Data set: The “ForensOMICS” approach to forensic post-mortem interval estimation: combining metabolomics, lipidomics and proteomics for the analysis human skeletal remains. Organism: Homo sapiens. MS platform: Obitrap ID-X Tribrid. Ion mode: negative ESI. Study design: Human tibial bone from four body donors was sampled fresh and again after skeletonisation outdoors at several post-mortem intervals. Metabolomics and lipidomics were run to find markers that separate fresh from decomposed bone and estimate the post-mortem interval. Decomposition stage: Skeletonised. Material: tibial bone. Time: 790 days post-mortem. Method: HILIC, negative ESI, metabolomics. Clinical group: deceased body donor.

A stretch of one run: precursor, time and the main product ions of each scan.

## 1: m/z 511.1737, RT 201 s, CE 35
333.072 Th / 100
465.169 Th / 49
315.061 Th / 36
102.956 Th / 21
238.870 Th / 12
260.881 Th / 12
238.930 Th / 10
228.014 Th / 9
225.999 Th / 9
248.958 Th / 7
87.895 Th / 7
172.015 Th / 7
147.930 Th / 6
144.961 Th / 6

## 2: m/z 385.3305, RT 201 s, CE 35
112.985 Th / 100
385.331 Th / 33
248.899 Th / 21
180.912 Th / 17
180.972 Th / 14
248.959 Th / 12
118.926 Th / 7
100.926 Th / 6
75.008 Th / 5
117.928 Th / 5

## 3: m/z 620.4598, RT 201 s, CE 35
620.455 Th / 100
498.146 Th / 32
172.899 Th / 29
178.964 Th / 27
167.876 Th / 25

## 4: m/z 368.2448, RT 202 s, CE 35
324.092 Th / 100
296.097 Th / 55
224.076 Th / 48
268.066 Th / 24
199.044 Th / 23
61.988 Th / 16
183.050 Th / 16
181.034 Th / 14
156.997 Th / 10
268.867 Th / 9
282.082 Th / 9
353.158 Th / 8
360.148 Th / 8
131.858 Th / 8
176.933 Th / 8
314.286 Th / 7
181.885 Th / 7

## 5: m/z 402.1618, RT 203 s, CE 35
402.162 Th / 100
118.899 Th / 23
366.186 Th / 22
356.324 Th / 20
129.975 Th / 18
234.850 Th / 16
99.925 Th / 15
251.796 Th / 14
201.979 Th / 14

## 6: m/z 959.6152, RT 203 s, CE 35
311.199 Th / 100
474.307 Th / 95
312.204 Th / 64
473.305 Th / 63
360.245 Th / 55
648.413 Th / 55
149.097 Th / 52
596.640 Th / 49
572.427 Th / 48
222.934 Th / 43
186.187 Th / 41
165.000 Th / 35
111.900 Th / 29
105.034 Th / 26
97.086 Th / 25

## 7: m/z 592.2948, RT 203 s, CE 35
592.296 Th / 100
548.306 Th / 34
283.263 Th / 30
251.998 Th / 28
488.248 Th / 20
425.744 Th / 12
226.020 Th / 12
120.856 Th / 11
410.091 Th / 11
204.236 Th / 11
90.986 Th / 11
139.087 Th / 9

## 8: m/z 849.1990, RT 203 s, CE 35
223.027 Th / 100
781.448 Th / 47
165.040 Th / 44
238.242 Th / 39
199.142 Th / 36
198.851 Th / 33
245.025 Th / 33
262.306 Th / 32
249.111 Th / 32
361.989 Th / 32
294.252 Th / 31
177.190 Th / 28
172.110 Th / 28
142.917 Th / 28
150.163 Th / 26
123.967 Th / 23
116.856 Th / 22
92.057 Th / 19

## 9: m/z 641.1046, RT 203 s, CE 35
463.272 Th / 100
505.319 Th / 88
595.369 Th / 57
373.044 Th / 20
368.888 Th / 19
357.012 Th / 17
581.242 Th / 15
532.200 Th / 15
485.717 Th / 13
126.912 Th / 13
269.271 Th / 13

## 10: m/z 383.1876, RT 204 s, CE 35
383.188 Th / 100
116.928 Th / 38
99.925 Th / 11
100.933 Th / 6
115.920 Th / 6
84.938 Th / 5
339.198 Th / 3
371.188 Th / 2
353.177 Th / 2
321.187 Th / 2

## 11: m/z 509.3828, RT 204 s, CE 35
463.378 Th / 100
421.367 Th / 91
253.022 Th / 72
333.775 Th / 67
319.943 Th / 64
224.146 Th / 62
218.276 Th / 60
275.760 Th / 59
169.994 Th / 58
107.008 Th / 57

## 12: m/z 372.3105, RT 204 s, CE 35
94.900 Th / 100
171.835 Th / 95
119.866 Th / 94
63.083 Th / 94
342.958 Th / 91
81.906 Th / 89
93.859 Th / 87
217.988 Th / 85

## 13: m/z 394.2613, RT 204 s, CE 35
173.402 Th / 100
173.411 Th / 82
174.955 Th / 31
380.507 Th / 21
219.132 Th / 18
169.298 Th / 17
333.257 Th / 17
207.310 Th / 17
165.715 Th / 16
107.289 Th / 16
133.205 Th / 16
71.402 Th / 16
114.272 Th / 16
88.601 Th / 15

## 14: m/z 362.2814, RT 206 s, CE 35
61.988 Th / 100
107.129 Th / 40
338.056 Th / 38
100.986 Th / 35
91.905 Th / 32
107.132 Th / 32
227.997 Th / 32

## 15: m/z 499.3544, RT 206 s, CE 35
295.744 Th / 100
106.121 Th / 79
169.122 Th / 76
84.963 Th / 69

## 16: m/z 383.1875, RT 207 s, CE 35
383.188 Th / 100
116.928 Th / 32
99.925 Th / 10
100.933 Th / 6
115.920 Th / 5
339.198 Th / 3
84.938 Th / 3
371.188 Th / 2
253.251 Th / 2
340.878 Th / 1

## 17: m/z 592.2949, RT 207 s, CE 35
592.296 Th / 100
336.374 Th / 67
236.288 Th / 49
91.978 Th / 43

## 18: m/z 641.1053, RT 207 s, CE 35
595.369 Th / 100
463.271 Th / 77
505.319 Th / 69
230.184 Th / 33

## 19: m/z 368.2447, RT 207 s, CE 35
324.092 Th / 100
224.076 Th / 62
296.097 Th / 58
199.044 Th / 27
268.066 Th / 18
266.013 Th / 15
181.034 Th / 12
183.049 Th / 11
264.035 Th / 9
226.019 Th / 8
156.998 Th / 8
175.132 Th / 7
295.336 Th / 7
251.998 Th / 7
79.900 Th / 6
74.915 Th / 6
199.879 Th / 6
104.062 Th / 6

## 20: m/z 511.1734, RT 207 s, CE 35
333.072 Th / 100
465.168 Th / 79
315.061 Th / 36
102.956 Th / 21
260.880 Th / 15
306.858 Th / 13
162.979 Th / 11
226.861 Th / 11
75.913 Th / 10
362.904 Th / 9

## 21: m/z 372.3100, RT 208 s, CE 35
325.363 Th / 100
208.908 Th / 87
240.874 Th / 85
95.111 Th / 81
162.200 Th / 80
289.223 Th / 73

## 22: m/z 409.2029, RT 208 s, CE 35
409.203 Th / 100
116.928 Th / 25
123.150 Th / 23
100.933 Th / 21
245.843 Th / 21
161.055 Th / 21
79.102 Th / 19
72.917 Th / 19

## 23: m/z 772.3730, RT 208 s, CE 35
158.974 Th / 100
100.933 Th / 81
594.381 Th / 71
462.284 Th / 61
726.478 Th / 37
115.920 Th / 37
768.824 Th / 23
286.080 Th / 23
210.838 Th / 21
223.243 Th / 21
197.096 Th / 20
208.758 Th / 18
147.889 Th / 18
147.117 Th / 16
150.952 Th / 16
119.859 Th / 14

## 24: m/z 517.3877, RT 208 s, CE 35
517.388 Th / 100
164.047 Th / 29
413.341 Th / 21
112.985 Th / 14
398.317 Th / 9
173.060 Th / 7
244.887 Th / 5
460.652 Th / 4
124.939 Th / 4
312.873 Th / 3
373.680 Th / 3
498.237 Th / 3
454.501 Th / 3

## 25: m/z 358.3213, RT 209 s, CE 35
358.322 Th / 100
147.310 Th / 73
173.411 Th / 64
173.401 Th / 58
147.320 Th / 45
147.329 Th / 34
147.292 Th / 27
147.301 Th / 25
75.232 Th / 23
121.012 Th / 20
73.016 Th / 18
93.298 Th / 17
67.716 Th / 17
147.372 Th / 17
147.337 Th / 16
240.306 Th / 16
147.231 Th / 16
94.210 Th / 16

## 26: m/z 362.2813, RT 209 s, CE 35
61.988 Th / 100
224.178 Th / 30
299.999 Th / 29
317.044 Th / 28
227.204 Th / 28
200.767 Th / 27
64.054 Th / 25
242.103 Th / 25

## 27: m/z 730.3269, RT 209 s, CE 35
165.041 Th / 100
149.010 Th / 29
223.029 Th / 27
91.022 Th / 24
166.041 Th / 14
239.060 Th / 13
224.029 Th / 9
240.061 Th / 5

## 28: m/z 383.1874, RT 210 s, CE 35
383.188 Th / 100
116.928 Th / 27
252.035 Th / 12
92.088 Th / 11
160.915 Th / 11
84.009 Th / 11
83.029 Th / 10
99.925 Th / 10
139.873 Th / 10
92.865 Th / 10
118.138 Th / 9

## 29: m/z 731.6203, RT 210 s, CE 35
165.041 Th / 100
223.029 Th / 31
91.022 Th / 26
149.010 Th / 25
167.038 Th / 16
166.041 Th / 14
399.349 Th / 12
239.060 Th / 12
224.029 Th / 8
225.026 Th / 8
93.001 Th / 7
151.006 Th / 5
241.057 Th / 4

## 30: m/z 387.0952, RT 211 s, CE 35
165.040 Th / 100
89.024 Th / 85
328.171 Th / 73
328.999 Th / 71
256.834 Th / 67
106.112 Th / 66
